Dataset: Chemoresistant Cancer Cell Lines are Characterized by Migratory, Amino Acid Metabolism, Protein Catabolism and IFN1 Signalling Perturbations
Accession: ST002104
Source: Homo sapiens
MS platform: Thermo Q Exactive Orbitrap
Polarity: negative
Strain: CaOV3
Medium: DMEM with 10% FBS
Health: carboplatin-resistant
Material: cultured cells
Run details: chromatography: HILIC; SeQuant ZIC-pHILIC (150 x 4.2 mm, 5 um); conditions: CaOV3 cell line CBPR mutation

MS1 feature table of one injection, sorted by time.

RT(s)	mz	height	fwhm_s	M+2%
959	855.723	9.7e5	19	-
959	527.340	9.6e5	19	-
959	756.805	7.3e5	8	-
959	666.779	6.6e5	19	-
960	791.741	2.5e6	24	-
960	185.971	1.4e6	45	-
960	754.080	1.3e6	14	-
960	789.779	1.2e6	24	-
960	90.028	7.0e5	19	-
961	524.868	2.4e6	32	-
961	652.811	1.7e6	21	-
961	893.770	8.2e5	19	-
961	772.242	6.7e5	16	-
961	168.973	6.2e5	31	-
961	300.953	6.0e5	13	-
962	641.823	1.8e6	28	-
962	463.870	1.1e6	14	-
962	146.979	1.0e6	36	-
963	643.796	1.8e6	25	-
963	747.787	1.7e6	26	-
963	432.369	1.2e6	25	-
963	228.969	8.8e5	7	-
964	368.883	2.5e6	30	-
964	273.925	1.1e6	34	-
964	259.022	7.6e5	11	-
965	96.988	1.9e6	20	-
965	357.907	9.4e5	23	-
965	134.973	9.2e5	13	-
965	168.961	7.5e5	36	-
965	380.890	6.7e5	28	-
967	167.961	1.3e6	46	-
967	228.908	8.7e5	10	-
967	851.779	8.4e5	9	-
967	560.816	7.9e5	7	-
971	162.974	5.8e5	13	-
973	365.873	1.6e6	12	-
973	449.842	1.4e6	8	-
973	988.645	1.1e6	8	-
973	460.847	9.6e5	11	-
973	343.878	7.3e5	12	-
973	604.781	7.1e5	8	-
973	630.782	6.8e5	11	-
973	694.755	6.1e5	10	-
973	344.878	5.8e5	26	-
974	396.859	2.7e6	11	-
974	482.828	1.6e6	11	-
974	860.700	1.2e6	10	-
974	333.059	1.1e6	11	-
974	502.837	9.3e5	8	-
974	555.812	9.3e5	9	-
975	418.856	3.6e6	9	-
975	564.790	3.2e6	11	-
975	670.753	3.0e6	9	-
975	542.807	2.2e6	12	-
975	648.772	1.8e6	9	-
975	471.837	1.3e6	7	-
975	354.882	1.3e6	10	-
975	312.893	1.2e6	10	-
975	300.884	1.1e6	9	-
975	405.843	9.9e5	8	-
975	513.828	9.9e5	11	-
975	588.793	9.7e5	13	-
975	220.918	9.4e5	14	-
975	491.847	8.4e5	6	-
975	227.201	8.0e5	81	-
975	319.876	7.6e5	9	-
975	966.664	6.4e5	8	-
976	118.951	4.0e6	16	-
976	308.898	3.1e6	11	-
976	520.826	2.8e6	11	-
976	136.962	2.3e6	13	-
976	458.826	2.2e6	13	-
976	414.862	1.6e6	10	-
976	429.846	1.6e6	11	-
976	476.836	1.5e6	12	-
976	407.864	1.4e6	7	-
976	641.775	7.3e5	12	-
976	385.870	7.1e5	11	-
976	489.827	5.8e5	9	-
977	304.900	3.0e6	14	-
977	94.980	2.8e6	35	-
977	392.880	1.9e6	10	-
977	406.848	9.8e5	9	-
977	366.856	9.3e5	7	-
977	290.896	8.4e5	16	-
977	577.802	8.2e5	11	-
977	216.928	6.5e5	12	-
978	352.861	2.3e6	12	-
978	202.934	1.8e6	13	-
978	260.892	1.4e6	10	-
978	447.836	7.7e5	11	-
978	238.910	7.3e5	10	-
979	127.897	2.8e6	150	-
979	180.952	2.8e6	17	-
979	472.820	1.1e6	8	-
979	198.936	1.1e6	14	-
979	272.960	1.0e6	11	-
979	312.952	6.5e5	11	-
980	166.996	2.7e6	10	-
980	206.988	1.5e6	10	-
980	384.852	9.8e5	12	-
980	378.923	6.2e5	10	-
981	101.024	2.0e6	14	-
982	308.098	1.0e6	11	-
982	606.787	6.4e5	17	-
982	461.837	5.8e5	10	-
983	840.697	1.2e6	13	-
984	355.872	3.9e6	13	-
984	408.854	2.9e6	13	-
984	375.868	2.4e6	13	-
984	426.842	9.1e5	12	-
984	536.800	8.8e5	15	-
984	686.728	7.7e5	15	-
985	628.769	2.2e6	12	-
985	562.794	1.3e6	14	-
985	302.890	6.9e5	11	-
986	500.823	3.1e6	15	-
986	94.980	2.8e6	56	-
986	397.863	7.6e5	15	-
986	383.855	6.9e5	11	-
986	734.733	6.9e5	12	-
986	580.764	6.6e5	15	-
987	306.076	2.5e6	277	-
987	452.818	2.0e6	16	-
987	456.861	1.9e6	15	-
987	346.854	1.7e6	15	-
987	558.782	7.8e5	10	-
987	153.067	6.9e5	38	-
988	522.805	3.2e6	13	-
988	456.833	3.1e6	14	-
988	372.877	3.1e6	16	12
988	280.882	1.8e6	17	-
988	386.846	1.7e6	15	-
988	478.841	1.1e6	14	-
988	96.988	8.9e5	6	-
988	328.058	8.6e5	52	-
988	324.872	6.2e5	15	-
988	474.801	6.0e5	18	-
989	394.859	2.4e6	14	-
989	363.859	1.7e6	10	-
989	644.743	1.1e6	9	-
990	516.797	2.1e6	10	-
990	538.779	1.8e6	10	-
990	472.806	1.4e6	11	-
990	246.903	1.3e6	15	-
990	424.828	1.1e6	10	-
990	328.888	1.0e6	16	-
990	578.769	8.0e5	10	-
990	402.820	7.3e5	14	-
990	240.889	2.7e6	16	-
990	303.765	8.9e5	70	-
990	168.990	7.6e5	13	-
990	622.761	6.7e5	9	-
991	216.830	2.6e6	213	-
991	472.835	1.7e6	12	-
991	494.815	9.7e5	12	-
991	368.841	9.5e5	12	-
991	316.726	7.4e5	41	-
992	174.918	2.3e6	22	-
992	371.846	1.1e6	8	-
992	350.895	9.2e5	13	-
992	660.718	6.4e5	10	-
993	178.934	3.8e6	21	-
993	266.913	2.5e6	18	-
993	410.833	2.1e6	13	-
993	222.924	1.8e6	16	-
993	554.752	1.7e6	8	-
993	468.792	8.3e5	12	-
993	488.779	7.5e5	12	-
993	440.802	5.8e5	14	-
994	296.856	1.0e6	14	-
994	362.828	1.0e6	14	-
994	344.861	7.8e5	15	-
994	260.960	6.9e5	8	-
995	448.789	4.0e6	13	23
995	532.771	1.6e6	12	-
995	570.727	9.6e5	11	-
995	484.767	6.6e5	11	-
995	390.850	5.9e5	15	-
996	388.851	3.3e6	15	-
996	156.952	2.2e6	26	-
996	262.877	1.9e6	16	-
996	488.810	1.8e6	15	-
996	194.988	1.3e6	8	-
996	510.789	1.1e6	9	-
996	306.867	9.3e5	17	-
996	133.034	8.8e5	11	-
996	610.747	7.8e5	12	-
996	305.763	6.5e5	57	-
996	340.846	6.2e5	14	-
997	328.849	1.5e6	14	-
997	140.939	1.1e6	22	-
997	133.000	8.6e5	9	-
998	382.817	3.7e6	15	-
998	154.996	3.6e6	10	-
998	426.807	2.0e6	15	-
998	161.958	1.9e6	23	-
998	276.934	1.4e6	10	-
998	384.815	8.9e5	12	-
999	244.931	2.4e6	28	-
999	210.962	2.1e6	9	-
999	366.869	1.8e6	15	-
999	256.863	1.5e6	17	-
999	292.908	1.3e6	10	-
999	624.984	9.5e5	15	-
999	586.700	7.0e5	15	-
999	230.912	6.2e5	10	-
1000	548.745	1.3e6	11	-
1000	564.718	1.1e6	15	-
1000	466.762	9.2e5	14	-
1000	404.825	4.6e6	17	-
1000	170.970	3.5e6	10	-
1000	282.020	3.0e6	15	-
1000	132.996	2.0e6	6	-
1000	587.029	1.9e6	15	-
1000	344.823	1.9e6	16	-
1000	133.028	1.7e6	5	-
1000	356.820	8.2e5	16	-
1000	226.936	7.8e5	10	-
1000	378.802	6.3e5	17	-
1001	464.762	3.0e6	14	-
1001	184.929	1.2e6	22	-
1001	588.764	8.3e5	15	-
1001	202.940	6.3e5	10	-
1001	270.926	5.9e5	11	-
1002	526.763	1.1e6	14	-
1002	194.908	7.7e5	25	-
1002	606.737	5.7e5	13	-
1003	282.887	4.8e6	25	20
1003	603.003	3.2e6	13	14
1003	442.781	2.2e6	17	-
1003	566.050	1.3e6	16	-
1003	238.898	1.2e6	26	-
1003	602.675	6.1e5	15	-
1003	360.836	6.1e5	18	-
1004	222.885	5.0e6	26	-
1004	398.791	2.8e6	16	-
1004	504.783	2.5e6	16	31
1004	196.926	1.0e6	42	-
1004	626.720	7.6e5	13	-
1005	480.736	2.5e6	15	-
1005	406.823	1.2e6	16	-
1005	384.842	1.0e6	23	-
1005	482.736	9.5e5	18	-
1005	640.959	8.5e5	15	-
1005	400.789	8.4e5	15	-
1005	444.779	7.2e5	15	-
1006	542.737	1.2e6	14	47
1006	704.694	8.4e5	14	-
1006	312.830	5.9e5	14	-
1007	278.851	2.2e6	25	-
1007	604.738	1.4e6	18	-
1007	580.692	1.2e6	14	-
1007	642.694	1.1e6	14	-
1007	154.062	8.0e5	87	-
1008	382.843	4.2e6	25	-
1008	505.987	1.4e6	27	-
1008	221.890	8.8e5	27	-
1008	260.023	7.5e5	22	-
1009	414.765	2.7e6	28	-
1009	460.753	1.0e6	25	-
1009	543.944	1.0e6	33	-
1009	582.757	9.4e5	25	-
1009	152.959	7.8e5	11	-
1009	134.925	7.8e5	35	-
1009	560.709	6.3e5	18	-
1010	322.841	2.4e6	25	-
1010	422.797	2.3e6	25	-
1010	482.799	1.4e6	25	-
1010	416.763	1.0e6	29	-
1011	620.711	2.2e6	30	-
1011	558.711	1.4e6	24	-
1011	498.711	9.8e5	28	-
1012	520.756	3.6e6	28	-
1012	458.755	2.6e6	28	-
1012	496.710	2.4e6	29	-
1012	190.892	1.5e6	57	-
1012	720.667	1.2e6	28	-
1012	243.042	6.4e5	13	-
1013	658.668	1.4e6	31	-
1013	622.710	1.0e6	26	-
1013	758.623	6.2e5	25	-
1013	677.496	5.8e5	19	-
1014	522.754	1.5e6	26	-
1014	596.666	1.0e6	30	-
1014	660.664	7.8e5	25	-
1014	372.793	7.7e5	42	-
1014	380.954	6.7e5	11	-
1015	300.984	9.8e5	13	-
1015	162.954	8.9e5	70	-
1015	722.666	7.3e5	25	-
1015	521.757	6.1e5	14	-
1016	358.972	1.9e6	12	18
1016	272.837	1.6e6	60	-
1016	497.743	7.6e5	20	-
1016	696.623	6.9e5	18	-
1016	261.013	6.3e5	10	-
1016	598.664	6.2e5	18	-
1017	496.885	7.8e5	11	-
1017	314.982	7.5e5	13	-
1017	344.032	6.1e5	27	-
1017	302.981	5.9e5	13	-
1018	396.927	1.4e6	12	-
1018	529.742	6.0e5	20	-
1019	458.928	7.4e5	12	-
1020	97.984	8.4e5	96	-
1020	119.001	1.1e6	84	-
1021	362.860	1.1e6	64	-
1021	189.051	7.7e5	11	-
1023	478.764	6.2e5	25	-
1024	116.072	3.7e6	374	-
1024	376.771	3.5e6	61	16
1024	114.936	1.6e6	144	-
1024	218.913	1.2e6	74	-
1024	98.949	1.0e6	71	-
1025	177.931	3.5e6	77	-
1025	337.820	1.0e6	64	-
1026	399.821	7.6e5	64	-
1026	472.750	6.5e5	31	-
1026	556.706	6.0e5	12	-
1026	586.708	5.9e5	17	-
1027	400.815	4.0e6	65	-
1027	698.686	2.0e6	55	-
1027	141.973	1.8e6	92	-
1027	460.817	8.7e5	56	-
1027	836.599	8.1e5	45	-
1027	640.682	7.4e5	41	-
1027	261.909	6.3e5	66	-
1028	736.641	2.3e6	45	-
1028	500.772	2.1e6	61	-
1028	240.856	1.1e6	67	-
1028	340.813	9.4e5	55	-
1028	800.641	8.4e5	47	-
1029	254.872	5.0e6	71	-
1029	262.903	2.1e6	80	-
1029	432.737	1.6e6	58	-
1030	378.994	4.3e6	13	-
1030	598.730	3.8e6	54	-
1030	474.728	3.8e6	55	50
1030	285.072	3.5e6	14	-
1030	430.738	3.4e6	61	-
1030	638.684	2.5e6	53	-
1030	574.684	2.2e6	53	-
1030	798.642	1.5e6	51	-
1030	612.640	1.3e6	45	-
1030	130.033	1.3e6	13	-
1030	712.597	1.0e6	49	-
1030	486.751	1.0e6	40	-
1030	516.909	9.8e5	11	-
1030	416.950	9.6e5	13	-
1030	487.751	8.3e5	12	-
1030	838.597	6.2e5	50	-
1030	506.729	5.8e5	14	-
1030	538.728	3.4e6	55	-
1030	478.951	1.8e6	12	25
1030	738.640	1.4e6	48	-
1030	172.926	1.3e6	70	-
1030	576.683	1.1e6	53	-
1030	774.597	7.7e5	41	-
1030	616.866	7.4e5	12	-
1030	555.708	7.1e5	21	-
1030	517.751	6.8e5	9	-
1030	776.595	6.2e5	16	-
1031	512.683	2.7e6	58	-
1031	219.562	1.8e6	16	-
1031	440.132	1.2e6	16	-
1031	380.993	7.7e5	12	-
1032	636.685	4.6e6	55	-
1032	360.861	4.2e6	69	-
1032	118.957	4.2e6	99	-
1032	674.641	2.4e6	54	-
1032	600.728	1.8e6	55	-
1033	676.640	1.5e6	54	-
1033	537.731	9.9e5	56	-
1033	587.707	6.4e5	18	-
1034	700.684	1.0e6	61	-
1034	440.770	1.0e6	65	-
1034	516.876	1.0e6	11	-
1034	179.929	6.8e5	58	-
1034	118.964	5.9e5	87	-
1035	116.934	9.0e5	99	-
1035	540.726	8.2e5	50	-
1035	714.595	7.6e5	46	-
1036	279.012	2.9e6	12	-
1036	194.868	2.5e6	182	-
1036	161.952	1.8e6	86	-
1036	354.923	1.7e6	14	-
1036	242.895	1.3e6	71	-
1036	272.978	1.0e6	14	-
1036	554.834	9.2e5	11	-
1036	161.045	6.7e5	18	-
1037	316.968	2.4e6	13	21
1037	107.934	1.1e6	225	-
1037	217.012	1.1e6	13	-
1038	105.936	2.2e6	79	-
1038	454.880	1.3e6	13	-
1038	256.870	1.2e6	57	-
1039	94.980	2.3e6	31	-
1039	451.328	1.9e6	124	-
1039	725.012	1.7e6	14	33
